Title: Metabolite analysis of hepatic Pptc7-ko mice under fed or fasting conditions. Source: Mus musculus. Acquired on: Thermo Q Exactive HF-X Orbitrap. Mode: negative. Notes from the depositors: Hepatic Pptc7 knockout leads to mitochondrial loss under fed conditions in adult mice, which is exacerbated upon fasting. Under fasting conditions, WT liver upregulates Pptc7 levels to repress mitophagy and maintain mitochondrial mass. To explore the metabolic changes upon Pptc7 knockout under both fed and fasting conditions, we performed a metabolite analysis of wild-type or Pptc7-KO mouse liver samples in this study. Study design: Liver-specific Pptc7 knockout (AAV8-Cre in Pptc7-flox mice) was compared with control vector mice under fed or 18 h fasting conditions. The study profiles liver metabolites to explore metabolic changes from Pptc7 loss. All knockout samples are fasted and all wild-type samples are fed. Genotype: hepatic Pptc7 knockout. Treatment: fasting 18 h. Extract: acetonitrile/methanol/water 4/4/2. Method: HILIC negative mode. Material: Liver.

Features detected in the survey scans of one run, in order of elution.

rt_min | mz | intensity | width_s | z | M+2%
11.68 | 432.050 | 5.2e6 | 3 | 1 | -
11.68 | 352.849 | 2.3e6 | 7 | 1 | 14
11.68 | 319.091 | 2.1e6 | 4 | - | -
11.68 | 315.879 | 2.1e6 | 8 | 1 | -
11.68 | 316.876 | 1.4e6 | 8 | - | -
11.68 | 376.843 | 1.1e6 | 9 | - | -
11.68 | 91.029 | 1.1e6 | 3 | - | -
11.68 | 256.910 | 8.4e5 | 9 | - | -
11.68 | 398.120 | 8.0e5 | 3 | - | -
11.68 | 436.076 | 5.9e5 | 5 | - | -
11.68 | 430.061 | 5.6e5 | 5 | - | -
11.69 | 192.023 | 2.1e6 | 14 | 1 | -
11.69 | 510.027 | 2.1e6 | 3 | - | -
11.69 | 781.255 | 2.1e6 | 3 | 1 | -
11.69 | 512.791 | 2.0e6 | 8 | - | -
11.69 | 166.017 | 1.7e6 | 11 | - | -
11.69 | 165.040 | 1.7e6 | 12 | - | -
11.69 | 452.824 | 1.5e6 | 8 | - | -
11.69 | 152.002 | 1.5e6 | 11 | - | -
11.69 | 209.030 | 1.3e6 | 12 | - | -
11.69 | 390.124 | 1.3e6 | 3 | 2 | -
11.69 | 652.105 | 1.2e6 | 3 | 1 | -
11.69 | 435.813 | 1.2e6 | 8 | - | -
11.69 | 470.834 | 1.2e6 | 8 | 1 | -
11.69 | 261.109 | 8.6e5 | 4 | - | -
11.69 | 129.018 | 8.6e5 | 14 | - | -
11.69 | 275.872 | 8.4e5 | 10 | - | -
11.69 | 338.887 | 8.4e5 | 5 | - | -
11.69 | 504.000 | 7.4e5 | 8 | - | -
11.69 | 436.812 | 6.4e5 | 9 | - | -
11.69 | 579.028 | 6.0e5 | 6 | - | -
11.69 | 356.898 | 5.9e5 | 6 | - | -
11.69 | 276.869 | 5.8e5 | 7 | - | -
11.69 | 228.921 | 5.5e5 | 10 | - | -
11.70 | 372.857 | 5.1e6 | 7 | 1 | -
11.70 | 236.910 | 3.6e6 | 8 | - | -
11.70 | 135.029 | 2.1e6 | 12 | 1 | -
11.70 | 248.984 | 1.1e6 | 6 | - | -
11.70 | 372.014 | 9.2e5 | 4 | - | -
11.70 | 486.671 | 8.9e5 | 4 | - | -
11.71 | 235.913 | 4.9e6 | 8 | 1 | 5
11.71 | 117.018 | 3.2e6 | 5 | - | -
11.71 | 236.988 | 5.8e5 | 5 | - | -
11.72 | 203.067 | 1.9e6 | 4 | - | -
11.72 | 432.824 | 1.1e6 | 6 | - | -
11.72 | 295.880 | 9.0e5 | 6 | - | -
11.73 | 313.891 | 4.5e6 | 8 | - | -
11.73 | 426.890 | 4.2e6 | 6 | 1 | 16
11.73 | 486.857 | 2.7e6 | 5 | 1 | 18
11.73 | 270.935 | 2.3e6 | 7 | - | -
11.73 | 314.888 | 1.9e6 | 8 | - | -
11.73 | 504.867 | 1.9e6 | 6 | 1 | 27
11.73 | 468.846 | 1.7e6 | 6 | 1 | -
11.73 | 450.835 | 1.2e6 | 7 | 1 | -
11.73 | 192.911 | 1.1e6 | 8 | - | -
11.73 | 829.277 | 9.0e5 | 4 | 1 | -
11.73 | 564.834 | 8.0e5 | 6 | 1 | -
11.73 | 273.883 | 7.8e5 | 6 | - | -
11.73 | 252.664 | 7.2e5 | 8 | 3 | -
11.73 | 414.134 | 6.7e5 | 4 | - | -
11.73 | 582.845 | 6.2e5 | 6 | - | -
11.73 | 485.989 | 5.7e5 | 4 | - | -
11.75 | 260.513 | 4.1e6 | 3 | 2 | -
11.75 | 272.883 | 3.7e6 | 6 | - | -
11.75 | 195.905 | 3.1e6 | 7 | - | -
11.75 | 115.003 | 3.0e6 | 7 | - | -
11.75 | 116.928 | 2.5e6 | 6 | - | -
11.75 | 111.008 | 2.0e6 | 4 | - | -
11.75 | 522.034 | 1.9e6 | 3 | 1 | -
11.75 | 336.899 | 1.9e6 | 7 | 1 | 11
11.75 | 196.903 | 1.3e6 | 6 | - | -
11.75 | 442.017 | 1.2e6 | 5 | - | -
11.75 | 337.000 | 1.1e6 | 5 | - | -
11.75 | 229.083 | 8.1e5 | 4 | - | -
11.75 | 492.653 | 6.9e5 | 3 | 2 | -
11.76 | 259.022 | 5.0e6 | 6 | 1 | -
11.76 | 370.869 | 4.8e6 | 5 | 1 | -
11.76 | 208.934 | 4.4e6 | 5 | - | -
11.76 | 233.924 | 3.5e6 | 12 | - | -
11.76 | 347.496 | 2.2e6 | 2 | 2 | -
11.76 | 554.124 | 2.0e6 | 4 | 1 | 10
11.76 | 311.902 | 1.8e6 | 6 | - | -
11.76 | 430.836 | 1.3e6 | 4 | 1 | -
11.76 | 338.490 | 1.2e6 | 2 | - | -
11.76 | 293.891 | 1.2e6 | 6 | - | -
11.76 | 484.049 | 1.2e6 | 3 | - | -
11.76 | 350.861 | 7.6e5 | 5 | 1 | 46
11.76 | 356.501 | 7.3e5 | 3 | 2 | -
11.76 | 508.813 | 6.6e5 | 3 | - | -
11.76 | 294.889 | 6.4e5 | 6 | - | -
11.76 | 334.873 | 6.1e5 | 6 | - | -
11.76 | 386.485 | 5.8e5 | 2 | - | -
11.76 | 130.956 | 5.6e5 | 10 | - | -
11.76 | 208.534 | 5.5e5 | 3 | - | -
11.77 | 200.056 | 2.1e6 | 3 | - | -
11.77 | 210.931 | 1.6e6 | 5 | - | -
11.78 | 91.029 | 1.1e6 | 3 | - | -
11.78 | 286.912 | 8.9e5 | 5 | - | -
11.78 | 232.903 | 5.9e5 | 9 | - | -
11.78 | 234.921 | 2.4e6 | 8 | - | -
11.78 | 391.909 | 1.9e6 | 3 | 1 | -
11.78 | 314.930 | 1.3e6 | 4 | - | -
11.78 | 236.953 | 1.2e6 | 3 | 1 | -
11.78 | 315.927 | 9.0e5 | 3 | - | -
11.78 | 237.950 | 8.8e5 | 3 | - | -
11.78 | 500.023 | 6.7e5 | 3 | - | -
11.78 | 295.921 | 6.5e5 | 2 | - | -
11.79 | 487.100 | 3.8e6 | 4 | 1 | -
11.79 | 292.946 | 3.7e6 | 11 | - | -
11.79 | 146.965 | 3.3e6 | 7 | - | -
11.79 | 547.122 | 2.8e6 | 4 | 1 | 28
11.80 | 585.078 | 1.3e6 | 3 | 1 | 16
11.80 | 91.029 | 1.0e6 | 2 | - | -
11.80 | 96.975 | 8.5e5 | 5 | - | -
11.81 | 667.065 | 4.4e6 | 5 | 1 | 49
11.81 | 742.070 | 4.4e6 | 4 | 1 | 7
11.81 | 334.026 | 3.6e6 | 5 | 2 | -
11.81 | 117.018 | 2.6e6 | 6 | - | -
11.81 | 633.127 | 2.4e6 | 5 | 1 | 12
11.81 | 620.021 | 2.0e6 | 5 | 1 | -
11.81 | 335.025 | 7.1e5 | 5 | 2 | -
11.82 | 705.021 | 1.0e6 | 5 | 1 | 53
11.82 | 780.025 | 9.0e5 | 5 | 1 | -
11.82 | 304.061 | 8.2e5 | 4 | - | -
11.83 | 174.954 | 5.2e6 | 8 | - | -
11.83 | 272.089 | 1.2e6 | 4 | 1 | -
11.83 | 233.978 | 1.0e6 | 9 | 1 | 39
11.83 | 234.976 | 8.4e5 | 9 | - | -
11.83 | 156.944 | 6.3e5 | 7 | - | -
11.84 | 155.946 | 9.2e5 | 11 | - | -
11.85 | 687.057 | 4.0e6 | 3 | 1 | 28
11.85 | 316.060 | 3.1e6 | 4 | 2 | -
11.85 | 325.045 | 2.6e6 | 3 | 2 | -
11.85 | 335.038 | 2.3e6 | 3 | - | -
11.85 | 725.013 | 1.9e6 | 4 | 1 | 36
11.85 | 344.023 | 1.3e6 | 3 | 2 | -
11.85 | 91.029 | 1.1e6 | 14 | - | -
11.85 | 671.085 | 1.0e6 | 4 | 1 | 17
11.85 | 709.041 | 7.0e5 | 3 | - | -
11.85 | 411.030 | 6.2e5 | 2 | - | -
11.86 | 124.007 | 2.2e6 | 10 | - | -
11.88 | 74.024 | 2.1e6 | 14 | - | -
11.88 | 85.003 | 8.1e5 | 9 | - | -
11.88 | 428.879 | 5.9e5 | 5 | 1 | -
11.89 | 139.975 | 1.8e6 | 4 | - | -
11.89 | 292.924 | 1.1e6 | 12 | - | -
11.89 | 347.043 | 1.0e6 | 5 | - | -
11.90 | 309.088 | 2.1e6 | 4 | 1 | -
11.90 | 116.025 | 1.5e6 | 80 | - | -
11.90 | 385.000 | 6.0e5 | 4 | - | -
11.93 | 156.887 | 8.2e5 | 7 | - | -
11.93 | 289.116 | 7.8e5 | 5 | - | -
11.93 | 252.039 | 5.4e5 | 9 | - | -
11.94 | 139.975 | 2.3e6 | 3 | - | -
11.94 | 132.946 | 9.6e5 | 12 | - | -
11.94 | 157.094 | 6.2e5 | 10 | - | -
11.96 | 156.953 | 3.0e6 | 11 | - | -
11.96 | 330.880 | 1.8e6 | 12 | - | -
11.96 | 408.912 | 1.7e6 | 7 | - | -
11.96 | 428.857 | 1.5e6 | 10 | - | -
11.96 | 506.888 | 1.2e6 | 7 | - | -
11.96 | 526.834 | 9.8e5 | 9 | - | -
11.96 | 355.919 | 9.0e5 | 8 | - | -
11.96 | 602.822 | 8.4e5 | 7 | - | -
11.96 | 662.844 | 7.2e5 | 6 | - | -
11.96 | 588.835 | 6.4e5 | 6 | - | -
11.97 | 355.946 | 1.1e6 | 6 | - | -
11.97 | 338.929 | 9.1e5 | 7 | - | -
11.97 | 157.576 | 6.7e5 | 5 | - | -
11.97 | 330.956 | 5.8e5 | 17 | - | -
12.00 | 646.877 | 5.0e6 | 5 | 1 | 43
12.00 | 466.889 | 1.9e6 | 12 | - | -
12.00 | 744.854 | 1.7e6 | 5 | - | -
12.00 | 310.934 | 1.4e6 | 8 | - | -
12.00 | 454.918 | 1.1e6 | 6 | - | -
12.00 | 504.845 | 9.8e5 | 6 | - | -
12.00 | 356.940 | 9.7e5 | 6 | - | -
12.00 | 564.867 | 9.6e5 | 10 | - | -
12.00 | 453.897 | 9.5e5 | 6 | - | -
12.00 | 390.901 | 8.2e5 | 11 | - | -
12.00 | 436.907 | 8.1e5 | 5 | - | -
12.00 | 552.897 | 7.7e5 | 6 | - | -
12.00 | 746.853 | 7.2e5 | 5 | - | -
12.00 | 686.812 | 7.2e5 | 6 | - | -
12.00 | 532.925 | 4.1e6 | 8 | 1 | 31
12.00 | 338.969 | 1.9e6 | 11 | - | -
12.00 | 630.903 | 1.9e6 | 7 | 1 | 39
12.00 | 368.912 | 1.4e6 | 14 | 1 | -
12.00 | 406.868 | 1.2e6 | 12 | - | -
12.00 | 728.880 | 7.5e5 | 6 | - | -
12.00 | 187.001 | 5.5e5 | 10 | - | -
12.00 | 308.891 | 5.4e5 | 13 | - | -
12.01 | 127.000 | 1.2e6 | 7 | - | -
12.01 | 157.474 | 7.2e5 | 9 | - | -
12.01 | 156.509 | 6.8e5 | 6 | - | -
12.02 | 157.028 | 2.8e6 | 10 | - | -
12.04 | 156.001 | 2.2e6 | 8 | - | -
12.05 | 157.116 | 5.2e6 | 8 | - | -
12.05 | 516.951 | 1.8e6 | 8 | - | -
12.05 | 327.096 | 8.1e5 | 4 | - | -
